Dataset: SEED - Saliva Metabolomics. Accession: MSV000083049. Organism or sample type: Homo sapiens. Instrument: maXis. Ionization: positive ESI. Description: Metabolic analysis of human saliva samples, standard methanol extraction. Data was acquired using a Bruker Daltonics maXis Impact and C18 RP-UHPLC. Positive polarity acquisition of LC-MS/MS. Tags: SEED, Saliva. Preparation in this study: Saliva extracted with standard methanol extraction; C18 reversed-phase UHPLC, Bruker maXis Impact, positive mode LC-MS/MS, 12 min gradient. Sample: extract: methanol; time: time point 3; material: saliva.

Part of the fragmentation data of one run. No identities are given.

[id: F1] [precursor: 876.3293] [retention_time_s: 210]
m/z  intensité
70.0640  30
84.0421  11
86.0947  13
110.0684  20
127.0856  19
129.1001  12
155.0777  18
157.0953  15
185.0874  33
186.0819  12
195.1074  20
211.1400  13
219.1303  16
226.1134  21
244.1228  62
245.1269  17
316.1773  100
317.1814  20
339.1570  15
403.2078  32
582.2319  18
697.2588  20

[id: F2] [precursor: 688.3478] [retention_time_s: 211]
m/z  intensité
110.0676  6
129.0958  6
136.0743  10
155.0775  10
229.1486  12
268.1323  11
286.1674  7
325.1548  9
383.2177  12
434.2295  6
434.7253  8
480.2665  19
496.7351  6
545.2700  6
573.7806  6
622.3101  6
631.3080  8
631.8077  18
688.3454  100

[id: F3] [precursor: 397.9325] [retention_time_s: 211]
m/z  intensité
70.0648  8
93.0433  5
110.0681  100
111.0740  5
120.0771  28
129.0977  9
136.0712  6
176.1143  5
177.0743  5
188.0656  8
202.1040  5
225.0932  6
231.1164  11
236.1194  5
239.1037  7
240.1219  7
267.1024  7
321.1533  8

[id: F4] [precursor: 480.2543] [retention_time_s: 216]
m/z  intensité
84.0431  8
86.0949  57
110.0689  10
157.1292  100
158.1317  13
181.0562  10
185.0974  23
185.1224  16
195.1073  12
212.1336  8
226.0742  9
227.0609  9
237.1287  37
244.0860  8
254.1540  43
272.1638  11
339.2401  8
350.2071  12
379.1940  9
385.2448  27
418.2318  12
435.2597  11

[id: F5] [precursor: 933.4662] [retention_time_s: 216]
m/z  intensité
127.0835  9
147.0735  13
155.0756  10
185.0890  8
211.1365  9
226.1145  10
227.0948  8
244.1223  84
245.1273  9
283.1306  8
310.2035  8
331.1559  9
428.1993  8
438.2223  18
467.2152  9
485.2212  16
582.2369  19
697.2570  11
710.3201  29
711.3243  11
882.3893  8
933.4688  100

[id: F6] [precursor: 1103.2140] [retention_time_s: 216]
m/z  intensité
70.0642  13
101.0687  8
126.0529  9
127.0834  7
147.0721  16
155.0767  13
183.1443  10
211.1374  13
226.1123  14
244.1225  100
245.1242  12
283.1324  7
310.2035  13
331.1508  20
455.1656  11
508.2730  7
567.7506  8
583.2166  12
698.2426  13
699.2314  9
797.3060  10
798.3011  8

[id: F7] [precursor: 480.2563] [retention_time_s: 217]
m/z  intensité
84.0427  5
86.0946  48
110.0685  10
120.0786  100
129.1001  5
136.0734  5
157.1313  25
185.0968  9
199.1765  6
219.1272  22
233.1582  71
234.1613  11
237.1278  17
254.1521  19
261.1541  34
272.1635  5
379.1913  6
385.2459  15
418.2333  8
419.2374  5
435.2602  6
444.1437  5

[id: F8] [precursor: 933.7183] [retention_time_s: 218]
m/z  intensité
70.0642  33
101.0685  47
126.0525  45
127.0830  39
155.0771  67
183.1455  37
211.1390  50
226.1131  73
244.0867  31
244.1224  100
266.1093  31
283.1337  38
310.2039  49
323.1625  40
437.2344  30
501.2611  44
613.8098  38
710.3246  32
747.0394  32
779.0583  41
779.3891  72
779.7263  47

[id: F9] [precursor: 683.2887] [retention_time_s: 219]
m/z  intensité
101.0686  12
120.0780  23
136.0724  100
137.0754  8
166.0822  25
181.0923  31
198.1192  8
226.1129  49
237.1190  8
247.1007  10
264.1269  15
265.1140  8
267.1275  23
275.0975  15
292.1221  39
313.1465  7
357.1325  8
389.1707  22
406.1987  8
420.1761  11
517.2264  24
645.2824  13

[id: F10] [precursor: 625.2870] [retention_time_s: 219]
m/z  intensité
475.9794  4
477.9756  4
539.9899  13
622.0118  100
623.0143  23

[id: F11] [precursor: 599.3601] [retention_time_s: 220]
m/z  intensité
70.0638  6
183.1446  52
184.1474  6
187.1393  56
188.1420  5
189.1187  12
197.1232  5
211.1385  33
212.1420  6
215.1335  47
216.1373  6
286.1688  100
287.1716  18
314.1985  5
385.2343  5

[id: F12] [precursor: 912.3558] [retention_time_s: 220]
m/z  intensité
70.0638  25
86.0942  22
155.0780  16
157.0933  17
167.0778  30
185.0869  29
226.1118  19
228.1277  17
231.1650  26
244.0877  24
244.1234  25
254.1074  20
266.1429  38
284.1518  31
415.2441  100
416.2443  28
426.1900  37
502.2710  24
555.2271  44
556.2249  18
670.2501  30
769.3149  18

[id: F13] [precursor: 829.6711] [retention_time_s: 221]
m/z  intensité
70.0635  34
86.0952  43
115.0836  28
116.0674  62
167.0762  19
173.0870  98
226.0746  18
226.1131  88
228.1278  19
244.0906  20
283.1333  35
311.1643  23
339.1583  34
381.1649  40
398.1921  100
399.1959  31
453.1961  24
525.2354  22
582.2332  47
640.2836  24
653.3397  19
680.2385  18

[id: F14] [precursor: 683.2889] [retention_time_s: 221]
m/z  intensité
86.0945  8
171.0719  6
183.1447  19
189.0824  9
189.1187  7
211.1390  23
284.1533  64
285.1558  7
286.1687  100
287.1722  10
302.1631  40
373.2321  9
401.2279  18

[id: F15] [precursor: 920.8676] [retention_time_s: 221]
m/z  intensité
70.0638  54
101.0688  50
126.0523  47
127.0833  75
155.0775  100
183.1436  56
186.0832  43
211.1388  79
226.1129  63
240.0933  45
245.0704  51
283.1330  41
310.2045  69
323.1621  47
340.1407  39
455.1643  72
501.2584  57
508.2764  38
699.2284  57
779.0580  41
779.3932  52
785.5851  41

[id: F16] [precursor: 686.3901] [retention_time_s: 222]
m/z  intensité
86.0946  14
171.0720  10
183.1447  24
189.0824  12
189.1188  7
211.1390  25
284.1532  69
285.1567  11
286.1689  100
287.1718  17
302.1636  41
303.1666  6
373.2352  7
385.2326  4
401.2285  17
402.2315  4

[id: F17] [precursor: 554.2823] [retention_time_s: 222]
m/z  intensité
70.0640  28
120.0779  59
126.0513  26
167.1137  15
181.1115  44
195.1077  70
196.1113  13
219.1420  51
244.1343  18
264.1629  14
279.1270  99
280.1305  17
292.1584  48
361.2140  24
376.1762  59
389.2081  100
390.2119  24
441.2393  12
458.2649  22
473.2272  29
486.2574  19
538.2877  10

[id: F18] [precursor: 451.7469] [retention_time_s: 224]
m/z  intensité
70.0636  11
86.0949  19
87.0548  5
113.0675  7
118.0856  5
120.0781  9
128.1044  11
157.0973  7
173.1248  100
174.1286  12
185.0973  16
194.1256  6
195.1080  12
201.1171  6
212.1333  6
237.1302  21
254.1555  50
259.1471  5
302.1638  10
373.2238  10
384.1919  9
401.2199  13

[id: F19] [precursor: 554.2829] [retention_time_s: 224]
m/z  intensité
70.0642  31
98.0577  11
120.0777  63
126.0515  29
167.1145  17
181.1115  47
195.1080  66
219.1429  39
244.1358  22
264.1629  11
279.1264  80
280.1297  15
292.1587  52
361.2152  29
376.1775  55
377.1801  16
389.2091  100
390.2131  21
441.2397  10
458.2643  17
473.2268  31
486.2556  19

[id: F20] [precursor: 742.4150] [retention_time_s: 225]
m/z  intensité
183.1450  36
187.1033  11
211.1393  100
212.1419  14
213.1535  13
215.0977  10
282.2118  12
310.2052  89
311.2077  18
312.1476  46
313.1514  8
395.2919  8
397.2339  8
423.2861  22
425.2287  51
426.2329  12
496.2994  8
524.2932  50
525.2972  15
528.3260  41
529.3282  17
637.3745  13

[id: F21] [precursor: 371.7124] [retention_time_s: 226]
m/z  intensité
70.0645  19
72.0778  7
86.0949  28
88.0382  6
106.0457  10
110.0695  15
127.0843  9
136.0765  5
142.0815  36
169.0916  9
183.1453  100
184.1484  14
185.1591  7
187.1030  81
188.1068  5
211.1388  70
212.1395  10
215.0960  20
282.2107  5
310.2036  11
312.1458  19
326.1602  5

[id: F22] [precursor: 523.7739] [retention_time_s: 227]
m/z  intensité
70.0641  21
86.0944  10
98.0577  12
116.0679  34
120.0787  100
126.0518  21
136.0719  13
143.1148  56
171.1073  16
181.1123  10
195.1083  52
226.1136  34
292.1595  12
323.1648  16
341.1736  16
342.1720  10
389.2076  20
415.2259  11
420.2150  16
438.2240  41
439.2258  17
517.2642  12

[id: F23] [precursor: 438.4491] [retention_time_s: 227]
m/z  intensité
86.0948  7
110.0686  100
119.0471  12
120.0780  18
123.0416  11
129.1000  11
136.0723  45
138.0627  7
147.0367  9
156.0779  7
165.0511  16
166.0572  8
176.0782  7
182.0777  16
194.0901  8
231.1198  24
235.1092  11
239.1080  11
249.0905  7
267.1028  13
277.1315  7
321.1624  8

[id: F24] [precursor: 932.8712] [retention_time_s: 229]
m/z  intensité
86.0946  33
157.0929  17
167.0773  26
185.0882  28
201.1191  11
244.0879  15
245.1813  36
254.1069  18
280.1583  26
298.1704  28
311.1625  14
339.1580  30
408.1798  11
429.2591  100
430.2625  27
453.1987  21
516.2880  37
582.2380  40
680.2364  11
697.2613  25
698.2621  11
796.3274  22

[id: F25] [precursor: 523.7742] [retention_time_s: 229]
m/z  intensité
70.0645  24
86.0947  11
116.0681  36
120.0779  100
121.0798  13
126.0531  23
136.0730  31
143.1149  57
167.1111  14
171.1083  13
195.1082  39
226.1133  42
227.1000  22
300.1646  12
323.1649  22
341.1763  15
389.2092  21
420.2121  22
438.2233  47
439.2254  23
440.2295  13
517.2633  12

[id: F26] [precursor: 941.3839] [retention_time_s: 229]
m/z  intensité
86.0948  50
157.0936  25
167.0777  25
185.0884  36
201.1181  16
244.0857  17
245.1809  41
254.1071  26
280.1603  29
298.1692  33
311.1664  15
339.1595  25
359.1106  18
408.1766  17
429.2596  100
430.2616  29
453.1980  32
516.2903  45
582.2396  40
583.2409  14
697.2579  36
796.3287  24

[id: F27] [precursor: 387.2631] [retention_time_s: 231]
m/z  intensité
178.1164  26
205.1261  100
206.1287  11

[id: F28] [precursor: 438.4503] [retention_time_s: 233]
m/z  intensité
70.0648  6
83.0594  8
91.0530  8
103.0523  7
110.0693  100
119.0470  17
120.0780  13
123.0399  17
129.0998  8
136.0724  38
137.0764  10
147.0406  6
165.0501  23
182.0771  11
202.1030  10
221.1355  8
225.0915  7
231.1177  17
235.1110  9
267.1029  16
277.1371  8
321.1574  6

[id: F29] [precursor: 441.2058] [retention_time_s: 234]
m/z  intensité
84.0784  9
93.0443  8
110.0687  100
112.0855  14
119.0467  11
120.0785  22
123.0427  15
129.0991  8
136.0729  30
165.0513  23
166.0568  8
176.1159  7
182.0767  12
197.0981  8
225.0929  7
231.1186  24
235.1161  10
239.1092  11
249.0917  7
267.1034  11
321.1577  13
395.1978  8

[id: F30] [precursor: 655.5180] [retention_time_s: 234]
m/z  intensité
86.0945  19
87.0533  9
110.0689  22
120.0802  8
133.0584  33
136.0725  100
137.0763  12
199.1752  26
201.1201  10
202.0762  11
215.0984  11
231.0535  10
232.1244  10
233.0908  8
247.1261  10
256.1261  9
258.0918  25
275.1189  22
279.0909  13
336.1089  10
343.1522  9
466.2060  8
